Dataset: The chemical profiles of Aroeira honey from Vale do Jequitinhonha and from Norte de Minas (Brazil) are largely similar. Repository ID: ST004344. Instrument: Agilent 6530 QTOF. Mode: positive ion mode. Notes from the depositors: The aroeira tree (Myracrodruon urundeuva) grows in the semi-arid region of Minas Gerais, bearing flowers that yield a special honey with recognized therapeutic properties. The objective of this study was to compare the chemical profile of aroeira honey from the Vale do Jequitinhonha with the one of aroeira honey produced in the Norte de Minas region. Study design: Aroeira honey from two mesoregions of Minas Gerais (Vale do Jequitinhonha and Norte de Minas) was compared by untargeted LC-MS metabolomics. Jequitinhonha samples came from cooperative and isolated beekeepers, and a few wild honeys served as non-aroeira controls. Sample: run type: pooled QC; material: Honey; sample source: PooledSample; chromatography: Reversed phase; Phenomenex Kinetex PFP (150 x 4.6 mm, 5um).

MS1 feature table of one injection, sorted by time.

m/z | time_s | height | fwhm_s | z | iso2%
731.172 | 395 | 2.1e3 | 12 | 1 | -
262.109 | 395 | 1.4e3 | 6 | - | -
501.159 | 396 | 2.8e3 | 9 | - | -
164.986 | 396 | 1.6e3 | 5 | - | -
163.125 | 396 | 1.3e3 | 3 | - | -
381.049 | 396 | 1.2e3 | 5 | - | -
134.096 | 396 | 1.1e3 | 11 | - | -
314.139 | 396 | 1.1e3 | 5 | - | -
420.032 | 396 | 1.1e3 | 7 | - | -
708.188 | 396 | 1.0e3 | 7 | - | -
179.089 | 396 | 2.4e3 | 11 | - | -
382.059 | 396 | 2.2e3 | 13 | - | -
230.078 | 396 | 1.4e3 | 8 | - | -
298.129 | 396 | 1.4e3 | 7 | - | -
204.101 | 396 | 1.2e3 | 9 | - | -
222.112 | 396 | 1.1e3 | 5 | - | -
753.152 | 396 | 1.0e3 | 8 | - | -
268.119 | 397 | 1.6e3 | 6 | - | -
730.167 | 397 | 1.3e3 | 7 | - | -
677.239 | 397 | 1.3e3 | 9 | - | -
148.076 | 397 | 4.1e3 | 6 | - | -
106.069 | 397 | 3.9e3 | 4 | - | -
528.145 | 397 | 2.8e3 | 9 | - | -
529.153 | 397 | 2.8e3 | 5 | 1 | -
553.146 | 397 | 2.1e3 | 5 | 1 | -
405.173 | 397 | 2.0e3 | 4 | - | -
855.270 | 397 | 1.7e3 | 6 | 1 | -
257.982 | 397 | 1.6e3 | 4 | - | -
387.162 | 397 | 1.4e3 | 5 | - | -
544.112 | 397 | 1.3e3 | 5 | - | -
491.266 | 397 | 1.1e3 | 4 | - | -
716.202 | 397 | 1.1e3 | 10 | - | -
520.204 | 398 | 4.4e3 | 4 | 1 | -
353.134 | 398 | 4.2e3 | 3 | - | -
701.212 | 398 | 3.0e3 | 5 | 1 | -
518.213 | 398 | 2.8e3 | 3 | 1 | -
473.128 | 398 | 2.6e3 | 14 | 1 | -
302.010 | 398 | 2.6e3 | 6 | - | -
515.189 | 398 | 2.1e3 | 6 | 1 | 75
101.039 | 398 | 1.8e3 | 5 | - | -
547.140 | 398 | 1.8e3 | 5 | - | -
723.193 | 398 | 1.7e3 | 4 | - | -
122.116 | 398 | 1.4e3 | 4 | - | -
1104.243 | 398 | 1.4e3 | 4 | 1 | -
373.107 | 398 | 1.3e3 | 10 | - | -
333.110 | 398 | 1.3e3 | 16 | - | -
896.242 | 398 | 1.3e3 | 6 | - | -
542.182 | 398 | 1.2e3 | 4 | - | -
407.066 | 398 | 1.1e3 | 3 | - | -
420.038 | 398 | 1.1e3 | 3 | - | -
145.048 | 398 | 1.1e3 | 4 | - | -
266.009 | 398 | 1.1e3 | 4 | - | -
188.068 | 398 | 3.6e3 | 6 | - | -
367.097 | 398 | 3.5e3 | 11 | - | -
385.085 | 398 | 3.1e3 | 4 | 1 | 38
255.983 | 398 | 2.7e3 | 6 | - | -
539.161 | 398 | 2.6e3 | 4 | - | -
339.106 | 398 | 2.4e3 | 8 | - | -
368.096 | 398 | 1.8e3 | 10 | - | -
117.058 | 398 | 1.8e3 | 10 | - | -
264.055 | 398 | 1.7e3 | 13 | - | -
569.120 | 398 | 1.7e3 | 5 | - | -
549.159 | 398 | 1.6e3 | 4 | - | -
234.060 | 398 | 1.5e3 | 5 | - | -
250.040 | 398 | 1.5e3 | 6 | - | -
556.174 | 398 | 1.4e3 | 5 | - | -
679.233 | 398 | 1.3e3 | 11 | - | -
554.147 | 398 | 1.2e3 | 4 | - | -
317.983 | 398 | 1.1e3 | 6 | - | -
120.632 | 398 | 1.1e3 | 4 | - | -
355.134 | 398 | 1.0e3 | 4 | - | -
122.068 | 399 | 3.4e3 | 4 | - | -
391.095 | 399 | 1.9e3 | 6 | - | -
499.167 | 399 | 1.8e3 | 6 | 1 | -
299.114 | 399 | 1.4e3 | 10 | - | -
314.103 | 399 | 1.3e3 | 4 | - | -
397.109 | 399 | 1.1e3 | 3 | - | -
120.672 | 399 | 1.1e3 | 3 | - | -
230.081 | 399 | 1.3e3 | 7 | - | -
392.093 | 400 | 1.0e3 | 5 | - | -
365.107 | 400 | 2.4e3 | 9 | - | -
279.159 | 400 | 1.8e3 | 9 | - | -
454.174 | 400 | 1.5e3 | 9 | - | -
454.170 | 401 | 1.5e3 | 8 | - | -
256.099 | 401 | 1.1e3 | 4 | - | -
342.105 | 401 | 1.1e3 | 3 | - | -
313.136 | 401 | 4.2e3 | 7 | - | -
143.059 | 401 | 1.1e3 | 11 | - | -
162.089 | 402 | 2.4e3 | 8 | - | -
102.946 | 402 | 1.1e3 | 4 | - | -
320.124 | 403 | 4.6e3 | 5 | - | -
311.075 | 403 | 2.8e3 | 9 | 1 | -
312.187 | 403 | 1.2e3 | 5 | - | -
401.192 | 403 | 1.1e3 | 11 | - | -
162.092 | 403 | 2.4e3 | 5 | - | -
201.067 | 404 | 1.5e3 | 3 | - | -
244.099 | 404 | 1.2e3 | 7 | - | -
184.098 | 404 | 1.8e3 | 5 | - | -
529.202 | 404 | 1.7e3 | 8 | - | -
160.077 | 404 | 1.2e3 | 7 | - | -
202.107 | 405 | 2.4e3 | 4 | - | -
156.138 | 405 | 1.6e3 | 4 | - | -
120.954 | 406 | 1.7e3 | 24 | - | -
111.044 | 407 | 1.1e3 | 15 | - | -
441.802 | 407 | 1.1e3 | 9 | - | -
446.202 | 407 | 3.0e3 | 5 | 1 | -
393.202 | 407 | 2.2e3 | 4 | - | -
178.122 | 407 | 1.3e3 | 10 | - | -
311.068 | 407 | 1.2e3 | 2 | - | -
354.154 | 408 | 2.7e3 | 6 | - | -
241.945 | 408 | 2.1e3 | 16 | - | -
283.128 | 408 | 1.8e3 | 4 | - | -
134.096 | 409 | 2.3e3 | 5 | - | -
409.157 | 410 | 1.2e3 | 4 | - | -
265.024 | 410 | 1.5e3 | 18 | - | -
274.121 | 411 | 2.0e3 | 4 | - | -
342.106 | 411 | 2.0e3 | 3 | - | -
303.144 | 411 | 1.9e3 | 7 | - | -
156.078 | 411 | 1.8e3 | 5 | - | -
125.023 | 411 | 1.7e3 | 5 | - | -
256.109 | 411 | 1.6e3 | 4 | - | -
258.125 | 411 | 1.3e3 | 4 | - | -
243.941 | 411 | 1.2e3 | 11 | - | -
227.124 | 411 | 1.1e3 | 2 | - | -
135.045 | 411 | 1.1e3 | 12 | - | -
230.131 | 411 | 3.0e3 | 4 | - | -
274.117 | 411 | 2.0e3 | 5 | - | -
279.158 | 411 | 1.1e3 | 17 | - | -
501.159 | 412 | 1.7e3 | 5 | - | -
173.107 | 412 | 2.3e3 | 5 | - | -
176.072 | 412 | 1.5e3 | 6 | - | -
191.118 | 413 | 3.7e3 | 4 | - | -
133.928 | 413 | 2.0e3 | 40 | - | -
175.920 | 413 | 1.1e3 | 7 | - | -
298.129 | 413 | 4.4e3 | 7 | 1 | -
221.093 | 413 | 3.6e3 | 12 | - | -
234.112 | 413 | 2.0e3 | 6 | - | -
187.086 | 413 | 1.3e3 | 4 | - | -
333.107 | 413 | 1.2e3 | 6 | - | -
363.117 | 413 | 1.0e3 | 12 | - | -
132.044 | 414 | 3.8e3 | 9 | 1 | -
105.070 | 414 | 2.3e3 | 6 | - | -
247.110 | 414 | 1.5e3 | 3 | - | -
216.980 | 414 | 1.0e3 | 8 | - | -
281.121 | 414 | 3.0e3 | 8 | - | -
205.097 | 414 | 2.2e3 | 3 | - | -
262.108 | 414 | 2.2e3 | 6 | - | -
230.081 | 414 | 1.9e3 | 3 | - | -
188.071 | 414 | 1.7e3 | 5 | - | -
162.130 | 414 | 1.6e3 | 11 | - | -
157.077 | 414 | 1.1e3 | 6 | - | -
389.133 | 415 | 1.8e3 | 4 | - | -
192.065 | 415 | 1.7e3 | 4 | - | -
339.154 | 415 | 1.7e3 | 11 | - | -
174.055 | 415 | 1.6e3 | 3 | - | -
120.044 | 415 | 1.3e3 | 7 | - | -
136.076 | 415 | 4.6e3 | 5 | - | -
217.105 | 415 | 4.3e3 | 29 | - | -
194.118 | 415 | 2.2e3 | 15 | - | -
252.121 | 415 | 1.3e3 | 8 | - | -
401.193 | 415 | 1.2e3 | 2 | - | -
161.061 | 416 | 1.3e3 | 13 | - | -
126.948 | 416 | 1.2e3 | 4 | - | -
120.908 | 417 | 1.4e3 | 2 | - | -
166.959 | 417 | 1.1e3 | 26 | - | -
311.075 | 417 | 2.8e3 | 7 | 1 | -
393.297 | 417 | 1.1e3 | 29 | - | -
302.144 | 418 | 3.9e3 | 7 | - | -
543.184 | 418 | 1.3e3 | 4 | - | -
341.123 | 418 | 1.2e3 | 4 | - | -
349.177 | 418 | 1.0e3 | 5 | - | -
150.112 | 418 | 1.1e3 | 10 | - | -
122.055 | 418 | 1.1e3 | 15 | - | -
127.073 | 418 | 1.1e3 | 15 | - | -
250.108 | 419 | 1.5e3 | 5 | - | -
140.958 | 419 | 1.2e3 | 29 | - | -
401.194 | 419 | 1.2e3 | 3 | - | -
234.151 | 419 | 1.1e3 | 5 | - | -
204.101 | 419 | 1.0e3 | 8 | - | -
240.943 | 419 | 3.0e3 | 89 | - | -
146.060 | 419 | 2.8e3 | 9 | - | -
145.076 | 419 | 1.3e3 | 5 | - | -
193.930 | 419 | 1.3e3 | 6 | - | -
294.134 | 420 | 2.1e3 | 10 | - | -
124.039 | 420 | 1.0e3 | 13 | - | -
191.080 | 420 | 1.0e3 | 4 | - | -
241.945 | 420 | 2.3e3 | 43 | - | -
139.039 | 420 | 1.7e3 | 13 | - | -
154.975 | 420 | 1.1e3 | 10 | - | -
313.122 | 420 | 1.1e3 | 5 | - | -
126.969 | 420 | 1.1e3 | 19 | - | -
106.066 | 421 | 4.2e3 | 26 | - | -
116.071 | 421 | 1.8e3 | 6 | - | -
134.893 | 421 | 1.5e3 | 14 | - | -
264.123 | 421 | 1.3e3 | 5 | - | -
414.270 | 421 | 1.1e3 | 30 | - | -
339.158 | 421 | 1.1e3 | 5 | - | -
138.964 | 422 | 2.0e3 | 33 | - | -
227.127 | 422 | 1.6e3 | 5 | - | -
326.157 | 422 | 1.8e3 | 3 | - | -
